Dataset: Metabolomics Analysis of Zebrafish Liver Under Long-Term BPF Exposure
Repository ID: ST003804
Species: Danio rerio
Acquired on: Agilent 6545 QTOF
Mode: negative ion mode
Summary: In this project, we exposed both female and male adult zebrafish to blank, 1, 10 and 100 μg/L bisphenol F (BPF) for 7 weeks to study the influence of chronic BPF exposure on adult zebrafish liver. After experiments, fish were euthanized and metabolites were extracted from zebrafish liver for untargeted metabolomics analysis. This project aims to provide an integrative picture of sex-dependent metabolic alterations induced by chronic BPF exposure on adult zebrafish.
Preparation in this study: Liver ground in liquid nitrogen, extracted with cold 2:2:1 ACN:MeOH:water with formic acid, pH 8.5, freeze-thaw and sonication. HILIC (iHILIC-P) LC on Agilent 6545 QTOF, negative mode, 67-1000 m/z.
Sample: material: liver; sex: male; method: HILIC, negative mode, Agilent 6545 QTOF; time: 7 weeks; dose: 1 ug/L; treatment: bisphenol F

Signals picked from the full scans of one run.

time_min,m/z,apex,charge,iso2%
6.34,165.0,4.7e2,-,-
6.35,116.9,1.1e3,-,-
6.37,209.0,4.4e2,-,-
6.37,208.9,3.5e2,-,-
6.39,115.1,4.5e2,-,-
6.39,157.1,3.3e2,-,-
6.39,157.1,3.2e2,-,-
6.40,154.1,2.4e3,-,-
6.42,195.1,2.4e3,-,-
6.42,365.1,3.1e2,-,-
6.44,319.0,2.6e3,1,-
6.44,127.1,6.0e2,-,-
6.44,167.0,4.0e2,-,-
6.45,145.1,2.0e4,1,-
6.45,291.1,1.0e3,-,-
6.45,313.1,9.2e2,-,-
6.52,237.1,3.3e2,-,-
6.53,305.0,9.5e2,-,-
6.53,154.9,9.3e2,-,-
6.53,113.0,4.7e2,-,-
6.53,143.1,3.6e2,-,-
6.55,131.0,4.6e3,-,-
6.55,337.1,8.0e2,-,-
6.55,487.2,6.8e2,-,-
6.58,341.1,1.3e3,-,-
6.58,473.2,9.8e2,-,-
6.58,129.0,7.8e2,-,-
6.58,232.9,7.8e2,-,-
6.58,209.0,7.6e2,-,-
6.58,81.0,3.4e2,-,-
6.60,173.0,5.0e3,1,-
6.60,161.0,3.0e3,-,-
6.60,179.1,7.3e2,-,-
6.60,89.0,3.4e2,-,-
6.63,191.0,1.9e3,-,-
6.63,664.1,4.5e2,-,-
6.65,104.0,1.8e3,-,-
6.65,91.0,1.6e3,-,-
6.65,446.2,5.3e2,-,-
6.65,101.0,3.9e2,-,-
6.65,221.1,3.2e2,-,-
6.67,209.0,7.2e2,-,-
6.67,87.0,6.9e2,-,-
6.67,278.0,6.3e2,-,-
6.67,143.1,3.4e2,-,-
6.68,173.0,3.8e2,-,-
6.70,688.2,5.7e2,-,-
6.70,424.0,5.2e2,-,-
6.70,173.0,3.3e2,-,-
6.72,346.1,7.6e3,1,-
6.72,453.1,4.1e2,-,-
6.73,79.0,1.1e3,-,-
6.73,266.9,8.0e2,-,-
6.73,189.0,7.4e2,-,-
6.75,111.0,1.7e3,-,-
6.77,306.1,2.3e4,1,3
6.77,653.1,4.8e2,-,-
6.78,613.2,3.7e2,-,-
6.82,193.0,3.6e2,-,-
6.83,293.1,9.0e2,-,-
6.85,146.0,3.9e4,1,1
6.85,488.2,5.7e3,1,-
6.85,128.0,8.5e2,-,-
6.85,540.1,5.6e2,-,-
6.87,662.1,1.9e3,1,-
6.87,102.1,1.7e3,-,-
6.90,91.0,1.6e3,-,-
6.90,320.0,1.5e3,-,-
6.92,174.0,1.4e3,-,-
6.93,225.1,3.2e2,-,-
6.95,474.1,6.2e2,-,-
6.97,174.0,1.4e3,-,-
6.97,194.9,1.4e3,-,-
6.97,133.0,1.0e3,-,-
7.00,88.0,1.4e3,-,-
7.02,132.0,3.2e4,-,-
7.08,244.1,7.0e2,-,-
7.10,179.1,1.1e3,-,-
7.12,103.0,6.3e2,-,-
7.12,162.0,4.3e2,-,-
7.12,134.0,3.5e2,-,-
7.13,117.0,1.6e3,-,-
7.13,154.1,5.6e2,-,-
7.15,173.0,4.2e3,-,-
7.15,154.9,7.3e2,-,-
7.15,232.9,5.7e2,-,-
7.18,171.0,2.2e3,-,-
7.18,91.0,1.9e3,-,-
7.18,175.0,3.9e2,-,-
7.21,147.0,2.4e3,-,-
7.21,193.0,4.2e2,-,-
7.21,81.0,3.3e2,-,-
7.21,237.1,3.2e2,-,-
7.23,323.0,1.4e3,-,-
7.25,101.0,9.8e2,-,-
7.25,558.1,6.5e2,-,-
7.26,145.0,4.9e3,-,-
7.26,161.0,1.1e3,-,-
7.26,116.9,1.0e3,-,-
7.36,143.1,3.2e2,-,-
7.36,121.0,3.1e2,-,-
7.38,606.1,1.6e3,-,-
7.41,425.0,3.8e2,-,-
7.43,347.0,4.4e3,1,-
7.43,426.0,1.7e3,-,-
7.45,503.2,2.6e3,1,-
7.45,341.1,1.2e3,-,-
7.45,229.0,8.5e2,-,-
7.48,91.0,1.7e3,-,-
7.55,237.0,8.1e2,-,-
7.55,252.9,6.0e2,-,-
7.55,315.0,3.3e2,-,-
7.56,140.0,4.3e2,-,-
7.58,71.0,6.9e2,-,-
7.60,89.0,6.6e2,-,-
7.61,79.0,1.1e3,-,-
7.61,231.0,3.8e2,-,-
7.63,133.0,7.4e4,1,2
7.63,115.0,3.5e3,-,-
7.63,97.0,3.3e3,-,-
7.63,153.0,1.5e3,-,-
7.63,207.0,7.3e2,-,-
7.63,194.9,6.0e2,-,-
7.68,115.1,3.9e2,-,-
7.70,135.0,9.0e2,-,-
7.71,259.0,1.2e3,-,-
7.73,84.0,5.4e3,-,-
7.76,147.0,3.8e2,-,-
7.76,560.9,3.6e2,-,-
7.78,135.0,5.5e2,-,-
7.83,221.1,5.0e2,-,-
7.84,666.2,5.2e2,-,-
7.86,565.0,1.7e3,-,-
7.86,91.0,1.7e3,-,-
7.86,289.0,9.9e2,-,-
7.86,135.0,3.5e2,-,-
7.89,665.2,1.8e3,-,-
7.89,81.0,3.5e2,-,-
7.93,91.0,1.5e3,-,-
7.94,169.0,2.3e3,-,-
7.98,362.1,8.4e2,-,-
7.98,154.9,4.0e2,-,-
7.99,173.0,2.3e3,-,-
8.01,232.9,3.2e2,-,-
8.03,149.0,7.4e2,-,-
8.03,293.2,3.3e2,-,-
8.09,163.0,2.5e3,-,-
8.09,185.0,4.8e2,-,-
8.09,337.0,3.7e2,-,-
8.11,259.0,2.1e3,-,-
8.11,506.0,8.6e2,-,-
8.13,139.0,5.7e2,-,-
8.13,357.0,4.7e2,-,-
8.13,143.9,3.9e2,-,-
8.16,194.9,1.4e3,1,-
8.16,348.9,4.0e2,-,-
8.16,272.9,3.1e2,-,-
8.18,270.9,2.2e3,-,-
8.18,173.0,4.7e2,-,-
8.21,99.0,1.0e3,-,-
8.21,250.0,3.6e2,-,-
8.23,97.0,2.7e4,-,-
8.23,194.9,3.3e3,-,-
8.23,174.9,1.9e3,-,-
8.23,252.9,1.2e3,-,-
8.23,80.0,4.9e2,-,-
8.24,264.9,8.2e2,-,-
8.26,167.0,3.0e3,-,-
8.26,89.0,2.1e3,-,-
8.26,91.0,1.8e3,-,-
8.26,79.0,1.1e3,-,-
8.26,245.0,7.6e2,-,-
8.33,173.0,1.8e3,-,-
8.38,91.0,1.4e3,-,-
8.42,166.1,3.3e2,-,-
8.44,97.0,3.4e2,-,-
8.46,85.0,3.4e2,-,-
8.49,91.0,1.4e3,-,-
8.49,188.9,3.7e2,-,-
8.56,167.0,4.6e2,-,-
8.57,101.0,4.4e3,-,-
8.66,161.0,3.5e3,-,-
8.66,182.9,8.0e2,-,-
8.66,198.9,7.6e2,-,-
8.67,117.0,9.8e3,-,-
8.67,73.0,3.7e3,-,-
8.67,138.9,1.0e3,-,-
8.67,220.9,4.0e2,-,-
8.71,154.9,4.1e2,-,-
8.76,204.9,3.9e2,-,-
8.79,91.0,1.6e3,-,-
8.79,188.9,3.6e2,-,-
8.81,101.0,8.3e3,-,-
8.81,145.0,1.8e3,-,-
8.82,123.0,1.5e3,-,-
8.82,167.0,8.4e2,-,-
8.96,91.0,1.6e3,-,-
8.96,579.0,4.9e2,-,-
9.02,194.9,7.4e2,-,-
9.05,145.1,4.8e2,-,-
9.05,97.0,3.7e2,-,-
9.15,173.1,4.7e2,-,-
9.22,116.9,7.1e2,-,-
9.25,133.0,3.5e2,-,-
9.30,81.0,3.5e2,-,-
9.34,320.1,4.5e2,-,-
9.45,97.0,3.8e2,-,-
9.55,123.0,3.3e2,-,-
9.77,232.9,4.5e2,-,-
9.95,173.0,3.0e3,-,-
10.00,238.9,4.5e2,-,-
10.05,174.0,4.2e2,-,-
10.30,97.0,3.7e2,-,-
10.61,115.1,3.4e2,-,-
10.66,560.9,3.2e2,-,-
10.85,154.9,6.6e2,-,-
10.90,97.0,3.8e2,-,-
10.91,339.9,3.7e2,-,-
11.06,255.2,8.6e2,-,-
11.11,97.0,3.7e2,-,-
11.14,105.9,5.8e2,-,-
11.29,250.0,3.1e2,-,-
11.36,293.2,4.2e2,-,-
11.43,133.0,3.9e2,-,-
11.53,116.9,3.4e2,-,-
11.59,97.0,3.7e2,-,-
11.77,339.9,3.2e2,-,-
11.91,115.1,3.9e2,-,-
11.96,154.9,3.4e2,-,-
12.34,97.0,3.3e2,-,-
12.69,97.0,3.5e2,-,-
12.82,339.9,3.2e2,-,-
13.03,133.0,3.4e2,-,-
13.35,97.0,3.3e2,-,-
13.63,89.0,3.4e2,-,-
13.75,97.0,1.2e3,-,-
13.78,234.9,3.4e2,-,-
13.83,191.0,1.4e3,-,-
13.95,156.9,6.5e2,-,-
13.95,133.0,3.2e2,-,-
13.98,175.0,4.5e3,-,-
14.33,96.0,3.7e2,-,-
15.11,293.2,3.4e2,-,-
15.99,293.2,4.4e2,-,-
16.00,173.0,2.7e3,1,-
16.00,337.9,2.2e3,-,-
16.02,249.0,3.6e4,-,-
16.07,119.0,4.0e4,-,-
16.09,967.0,8.9e2,-,-
16.14,183.0,3.6e2,-,-
16.25,281.0,3.3e2,-,-
16.32,491.0,3.4e2,-,-
16.57,196.0,3.5e2,-,-
16.57,246.0,3.2e2,-,-
16.67,445.0,3.9e2,-,-
16.72,281.0,3.1e2,-,-
17.00,119.0,1.3e4,-,-
17.27,85.0,3.1e2,-,-
17.30,119.0,1.3e4,-,-
17.37,196.0,3.6e2,-,-
17.47,119.0,1.3e4,-,-
17.64,95.0,3.2e2,-,-
17.65,325.0,3.4e2,-,-
17.77,119.0,1.2e4,-,-
17.85,491.0,3.2e2,-,-
17.99,281.0,3.3e2,-,-
18.09,196.0,3.2e2,-,-
18.29,119.0,1.2e4,-,-
18.29,325.0,3.3e2,-,-
18.62,119.0,1.2e4,-,-
18.74,103.0,3.8e2,-,-
18.90,281.0,3.4e2,-,-
19.06,491.0,3.2e2,-,-
19.07,119.0,1.2e4,-,-
19.31,85.0,3.6e2,-,-
19.52,119.0,1.2e4,-,-
19.54,491.0,3.3e2,-,-
19.62,119.0,1.1e4,-,-
19.62,196.0,3.6e2,-,-
19.84,119.0,1.2e4,-,-
19.97,281.0,3.5e2,-,-
20.01,119.0,1.2e4,-,-
20.11,85.0,3.4e2,-,-
20.37,281.0,3.2e2,-,-
20.41,246.0,3.5e2,-,-
20.54,491.0,3.2e2,-,-
20.56,119.0,1.2e4,-,-
20.71,119.0,1.2e4,-,-
20.84,119.0,1.1e4,-,-
20.84,85.0,3.8e2,-,-
20.94,119.0,1.1e4,-,-
20.94,325.0,3.3e2,-,-
21.06,196.0,3.7e2,-,-
21.07,119.0,1.2e4,-,-
21.26,119.0,1.2e4,-,-
21.32,119.0,1.1e4,-,-
21.39,119.0,1.2e4,-,-
21.56,281.0,3.5e2,-,-
21.62,119.0,1.2e4,-,-
21.71,95.0,3.1e2,-,-
21.97,281.0,3.2e2,-,-
22.02,119.0,1.1e4,-,-
22.33,103.0,3.2e2,-,-
22.53,119.0,1.1e4,-,-
22.53,196.0,3.2e2,-,-
22.69,281.0,3.2e2,-,-
22.74,119.0,1.1e4,-,-
22.91,119.0,1.1e4,-,-
22.93,95.0,3.4e2,-,-
23.01,491.0,3.5e2,-,-
23.04,119.0,1.1e4,-,-
23.16,281.0,3.2e2,-,-
23.26,103.0,3.5e2,-,-
23.28,119.0,1.1e4,-,-
23.43,119.0,1.1e4,-,-
23.44,85.0,3.6e2,-,-
23.51,119.0,1.1e4,-,-
23.61,119.0,1.1e4,-,-
